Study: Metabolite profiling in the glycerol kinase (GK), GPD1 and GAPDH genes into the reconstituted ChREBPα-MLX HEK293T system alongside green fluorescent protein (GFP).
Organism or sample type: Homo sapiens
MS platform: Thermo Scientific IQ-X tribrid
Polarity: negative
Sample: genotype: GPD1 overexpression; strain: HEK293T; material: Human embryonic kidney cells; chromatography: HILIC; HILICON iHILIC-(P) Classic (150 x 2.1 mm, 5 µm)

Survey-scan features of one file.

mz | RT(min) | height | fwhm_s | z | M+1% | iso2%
462.299 | 1.85 | 1.3e5 | 6 | - | - | -
763.560 | 1.85 | 1.1e5 | 6 | 1 | 45 | -
152.986 | 1.85 | 1.0e5 | 4 | - | - | -
524.278 | 1.85 | 7.2e4 | 4 | - | - | -
761.545 | 1.85 | 6.9e4 | 6 | 1 | 46 | -
165.067 | 1.85 | 6.2e4 | 4 | - | - | -
415.067 | 1.85 | 6.0e4 | 6 | - | - | -
301.166 | 1.85 | 3.9e4 | 19 | - | - | -
128.084 | 1.85 | 3.5e4 | 6 | - | - | -
616.470 | 1.85 | 3.2e4 | 4 | - | - | -
614.455 | 1.85 | 2.7e4 | 6 | - | - | -
183.033 | 1.85 | 2.0e4 | 6 | - | - | -
293.151 | 1.85 | 1.6e4 | 7 | - | - | -
480.309 | 1.87 | 1.5e5 | 6 | - | - | -
250.072 | 1.87 | 7.9e4 | 15 | - | - | -
282.079 | 1.87 | 4.9e4 | 4 | - | - | -
241.125 | 1.87 | 4.7e4 | 6 | - | - | -
150.056 | 1.87 | 2.4e4 | 15 | - | - | -
436.283 | 1.90 | 2.1e5 | 7 | 1 | 25 | -
201.113 | 1.90 | 1.9e5 | 12 | - | - | -
500.278 | 1.90 | 1.2e5 | 7 | 1 | 29 | -
113.024 | 1.90 | 7.5e4 | 10 | - | - | -
126.002 | 1.90 | 7.3e4 | 9 | - | - | -
184.061 | 1.90 | 7.1e4 | 15 | - | - | -
275.104 | 1.90 | 6.3e4 | 7 | - | - | -
126.064 | 1.90 | 2.6e4 | 9 | - | - | -
300.156 | 1.90 | 2.4e4 | 9 | - | - | -
83.991 | 1.90 | 2.2e4 | 7 | - | - | -
232.028 | 1.90 | 2.2e4 | 9 | - | - | -
326.851 | 1.90 | 1.7e4 | 13 | - | - | -
241.119 | 1.92 | 2.3e5 | 7 | - | - | -
149.028 | 1.92 | 3.4e4 | 7 | - | - | -
193.087 | 1.92 | 2.6e4 | 9 | - | - | -
476.278 | 1.92 | 2.1e4 | 6 | - | - | -
150.023 | 1.95 | 2.2e5 | 7 | - | - | -
177.034 | 1.95 | 1.3e5 | 7 | - | - | -
158.028 | 1.95 | 1.3e5 | 12 | - | - | -
210.075 | 1.95 | 6.3e4 | 6 | - | - | -
144.103 | 1.95 | 3.4e4 | 6 | - | - | -
87.010 | 1.97 | 2.3e5 | 6 | - | - | -
